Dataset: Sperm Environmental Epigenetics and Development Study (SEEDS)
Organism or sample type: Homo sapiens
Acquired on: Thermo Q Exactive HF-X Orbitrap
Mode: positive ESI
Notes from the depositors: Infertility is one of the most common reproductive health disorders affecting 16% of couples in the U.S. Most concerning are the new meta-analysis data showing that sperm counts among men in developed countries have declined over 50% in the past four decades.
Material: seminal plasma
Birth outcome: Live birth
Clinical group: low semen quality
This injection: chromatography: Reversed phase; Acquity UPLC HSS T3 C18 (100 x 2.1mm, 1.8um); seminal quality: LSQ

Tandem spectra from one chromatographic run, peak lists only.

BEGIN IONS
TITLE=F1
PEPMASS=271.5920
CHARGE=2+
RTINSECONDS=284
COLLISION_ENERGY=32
86.0964 100
263.0789 54
271.5907 44
84.0442 32
429.0927 28
263.5780 23
254.5668 20
257.9051 16
179.1166 16
227.0110 15
END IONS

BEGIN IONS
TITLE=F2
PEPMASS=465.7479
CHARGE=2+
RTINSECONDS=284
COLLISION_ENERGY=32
129.1026 100
86.0965 100
72.0810 91
84.0445 91
201.1237 87
84.0809 69
459.5565 52
130.0504 50
110.0712 37
101.0709 35
END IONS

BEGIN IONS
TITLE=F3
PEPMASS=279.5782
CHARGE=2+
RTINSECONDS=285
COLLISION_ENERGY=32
149.0234 100
86.0966 46
84.0442 28
221.0174 23
136.0765 20
112.1129 16
312.0292 13
264.8755 13
302.7996 12
102.0553 12
END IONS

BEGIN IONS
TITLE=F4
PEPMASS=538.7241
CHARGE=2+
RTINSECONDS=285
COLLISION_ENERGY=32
133.0608 100
130.0655 47
243.1083 36
244.0922 35
87.0553 27
84.0445 27
226.0821 25
186.0879 23
227.0659 23
101.0711 22
END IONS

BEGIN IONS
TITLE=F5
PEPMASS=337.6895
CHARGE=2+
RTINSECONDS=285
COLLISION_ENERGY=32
129.1025 100
84.0808 96
110.0710 85
72.0809 75
84.0447 71
86.0960 49
171.0758 46
187.0713 44
102.0548 39
240.1329 35
END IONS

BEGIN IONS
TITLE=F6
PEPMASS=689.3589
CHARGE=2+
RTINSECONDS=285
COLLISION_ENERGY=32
689.3592 100
876.3937 34
876.8937 29
201.1238 23
110.0714 15
877.3934 15
129.1024 13
584.9350 11
584.5990 10
183.1136 10
END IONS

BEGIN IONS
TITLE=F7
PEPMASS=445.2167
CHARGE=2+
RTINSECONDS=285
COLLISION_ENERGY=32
72.0809 100
129.1025 77
355.1615 76
84.0447 57
84.0810 32
337.1503 26
118.0866 25
102.0551 24
240.1346 24
472.2400 22
END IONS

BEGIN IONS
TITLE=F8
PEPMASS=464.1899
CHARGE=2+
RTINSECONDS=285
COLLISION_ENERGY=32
129.1024 100
72.0808 82
84.0810 58
84.0445 55
110.0715 53
70.0655 38
86.0966 34
102.0551 33
235.1633 31
355.1589 30
END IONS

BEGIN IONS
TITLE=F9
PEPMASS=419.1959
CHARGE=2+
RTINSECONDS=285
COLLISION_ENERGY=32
110.0717 100
86.0967 72
84.0811 52
129.1032 52
474.5940 45
273.1187 28
112.1122 26
84.0446 24
249.0981 24
362.3068 22
END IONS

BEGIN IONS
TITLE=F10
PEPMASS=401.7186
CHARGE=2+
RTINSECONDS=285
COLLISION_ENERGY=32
86.0965 100
332.1928 93
129.1024 69
72.0809 58
84.0444 46
431.2621 37
261.1537 33
147.1131 30
102.0550 28
226.1191 24
END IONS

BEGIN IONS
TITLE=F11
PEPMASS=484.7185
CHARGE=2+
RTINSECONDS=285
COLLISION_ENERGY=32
484.7187 100
159.0767 26
141.0660 24
72.0810 15
435.1909 13
782.3645 13
187.0725 13
102.0552 13
324.0809 13
391.6864 11
END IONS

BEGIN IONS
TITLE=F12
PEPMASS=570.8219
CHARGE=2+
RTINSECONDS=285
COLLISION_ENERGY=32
570.8204 100
201.1233 47
110.0715 37
129.1023 24
86.0964 20
84.0810 15
561.8149 11
229.1174 9
562.3180 8
248.1564 8
END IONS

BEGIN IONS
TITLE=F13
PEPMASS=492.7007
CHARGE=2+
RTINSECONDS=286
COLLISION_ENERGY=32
72.0809 100
84.0445 95
102.0551 73
129.1025 68
492.7023 54
609.8101 52
477.2429 51
130.0502 39
84.0810 35
159.0768 32
END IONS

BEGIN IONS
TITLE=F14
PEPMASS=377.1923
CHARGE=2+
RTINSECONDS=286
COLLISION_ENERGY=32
147.0766 100
130.0499 95
136.0757 90
129.1024 66
84.0444 58
84.0808 40
248.1326 30
86.0965 30
244.1296 25
226.1191 25
END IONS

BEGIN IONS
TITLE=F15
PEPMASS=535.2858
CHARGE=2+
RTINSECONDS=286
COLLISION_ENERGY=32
203.1028 100
535.2781 61
244.0929 53
159.0920 44
129.1026 36
292.1295 34
133.0611 30
84.0810 27
867.4690 27
275.1031 25
END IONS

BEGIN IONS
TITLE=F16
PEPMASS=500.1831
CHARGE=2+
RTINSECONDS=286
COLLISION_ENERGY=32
84.0444 100
72.0811 95
129.1026 91
84.0811 71
102.0549 66
110.0715 59
159.0765 55
141.0654 52
273.1177 49
187.0716 46
END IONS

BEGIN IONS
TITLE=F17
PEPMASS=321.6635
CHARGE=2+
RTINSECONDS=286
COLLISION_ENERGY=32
84.0446 100
130.0503 95
383.1683 79
86.0963 71
102.0550 42
468.2557 36
70.0654 35
147.0765 35
496.2544 30
110.0720 20
END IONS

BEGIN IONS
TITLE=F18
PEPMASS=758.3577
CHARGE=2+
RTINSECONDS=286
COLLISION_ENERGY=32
758.3563 100
129.1022 17
110.0714 13
311.1349 10
705.8405 9
749.3387 6
649.2959 5
749.8442 5
195.0874 4
241.0806 4
END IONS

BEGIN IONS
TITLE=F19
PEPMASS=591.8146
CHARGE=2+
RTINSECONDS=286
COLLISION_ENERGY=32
110.0715 100
201.1234 94
84.0445 64
86.0964 61
129.1021 46
130.0495 33
147.0758 33
84.0808 28
713.0220 22
101.0710 17
END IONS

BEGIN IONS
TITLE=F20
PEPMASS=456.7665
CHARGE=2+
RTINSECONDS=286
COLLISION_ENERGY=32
229.1547 100
116.0708 67
86.0966 35
110.0713 24
456.7669 20
129.1024 13
70.0653 9
84.0807 9
448.2564 6
158.0930 6
END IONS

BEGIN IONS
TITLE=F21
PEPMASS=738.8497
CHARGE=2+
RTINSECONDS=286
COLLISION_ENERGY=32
738.8533 100
674.3291 21
729.8475 17
609.8079 11
129.1022 9
730.3330 9
552.2939 9
674.8271 8
576.3100 8
691.3362 8
END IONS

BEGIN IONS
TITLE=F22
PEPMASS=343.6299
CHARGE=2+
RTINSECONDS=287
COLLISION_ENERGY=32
110.0712 100
305.5986 85
87.0553 80
201.1240 63
130.0652 51
253.0937 41
457.1810 38
70.0287 38
88.0396 37
156.0769 36
END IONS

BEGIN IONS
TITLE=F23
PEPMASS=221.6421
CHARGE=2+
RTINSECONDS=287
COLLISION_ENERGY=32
116.0707 100
197.1034 77
214.1301 70
70.0652 63
86.0965 25
299.2196 15
138.0671 8
132.0812 7
215.1325 7
327.2154 7
END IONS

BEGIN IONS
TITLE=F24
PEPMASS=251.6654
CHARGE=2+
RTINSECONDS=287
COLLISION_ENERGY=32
138.0526 100
154.0839 51
86.0964 36
130.0863 21
147.1127 21
84.0809 12
197.1297 11
129.1021 6
84.0443 6
139.0559 5
END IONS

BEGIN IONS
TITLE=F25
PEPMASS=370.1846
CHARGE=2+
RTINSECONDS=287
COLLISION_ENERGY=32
86.0964 100
129.1023 60
136.0760 19
110.0712 17
626.2752 17
348.1888 12
84.0810 12
147.1153 10
161.1314 9
370.1797 8
END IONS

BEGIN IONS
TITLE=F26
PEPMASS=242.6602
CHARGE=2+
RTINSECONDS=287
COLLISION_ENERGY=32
86.0965 100
130.0864 61
84.0809 55
147.1128 53
197.1285 27
183.9125 26
129.1022 16
84.0447 13
129.0670 13
227.9379 9
END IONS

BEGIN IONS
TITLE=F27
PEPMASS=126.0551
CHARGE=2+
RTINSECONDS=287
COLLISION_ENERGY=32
113.0191 100
126.0535 61
108.0444 60
84.0810 40
84.0445 37
80.0494 30
109.0272 22
98.0604 21
99.0035 18
81.0336 12
END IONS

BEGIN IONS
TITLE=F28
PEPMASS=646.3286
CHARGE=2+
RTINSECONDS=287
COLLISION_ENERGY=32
147.0766 100
130.0501 54
129.1023 21
362.1671 21
143.1183 19
646.3228 19
218.1138 18
101.0710 10
216.1353 10
1145.5809 9
END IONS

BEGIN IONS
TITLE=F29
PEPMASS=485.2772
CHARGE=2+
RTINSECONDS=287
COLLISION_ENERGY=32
463.2828 100
84.0809 36
463.7839 31
129.1021 24
110.0720 19
454.7671 17
72.0807 13
110.0969 13
70.0651 10
86.0965 10
END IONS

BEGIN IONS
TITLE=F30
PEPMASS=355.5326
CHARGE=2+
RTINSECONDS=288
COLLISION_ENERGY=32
129.1022 100
148.1128 82
84.0808 77
355.5321 64
110.0716 61
86.0965 58
116.0710 45
70.0653 42
102.0375 41
84.0442 37
END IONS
